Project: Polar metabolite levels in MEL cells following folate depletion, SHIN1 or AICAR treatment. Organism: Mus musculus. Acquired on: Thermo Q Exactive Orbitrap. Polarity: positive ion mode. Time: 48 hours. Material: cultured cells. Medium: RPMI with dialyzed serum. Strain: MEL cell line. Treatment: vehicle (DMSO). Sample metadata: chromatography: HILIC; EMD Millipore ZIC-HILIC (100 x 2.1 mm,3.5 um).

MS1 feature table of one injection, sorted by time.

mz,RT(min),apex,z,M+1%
398.147,3.32,1.4e6,1,15
261.061,3.32,1.2e6,-,-
384.158,3.32,1.1e6,-,-
236.077,3.32,7.6e5,-,-
188.069,3.32,7.5e5,-,-
126.055,3.32,6.4e5,-,-
359.126,3.32,6.0e5,-,-
206.103,3.32,5.5e5,-,-
372.107,3.32,4.7e5,-,-
532.131,3.32,4.2e5,-,-
175.072,3.32,4.2e5,-,-
486.089,3.32,4.0e5,-,-
341.108,3.32,3.6e5,-,-
383.161,3.32,3.6e5,-,-
412.126,3.32,3.3e5,-,-
198.051,3.32,3.1e5,-,-
392.136,3.32,3.0e5,-,-
84.508,3.32,2.8e5,-,-
414.082,3.32,2.7e5,-,-
298.108,3.32,2.6e5,-,-
312.137,3.32,2.6e5,-,-
186.040,3.32,2.6e5,-,-
470.132,3.33,4.9e5,-,-
508.164,3.33,4.2e5,1,15
343.114,3.33,4.0e5,-,-
261.072,3.33,3.5e5,-,-
500.176,3.35,1.2e6,-,-
346.114,3.35,7.8e5,-,-
427.161,3.35,7.7e5,-,-
339.109,3.35,7.5e5,-,-
387.071,3.35,6.9e5,-,-
243.061,3.35,6.5e5,-,-
408.114,3.35,6.3e5,1,8
207.038,3.35,3.9e5,-,-
318.100,3.35,3.9e5,-,-
507.168,3.35,3.6e5,-,-
499.182,3.35,3.5e5,-,-
184.085,3.35,3.4e5,-,-
322.125,3.35,3.3e5,-,-
442.137,3.35,3.2e5,-,-
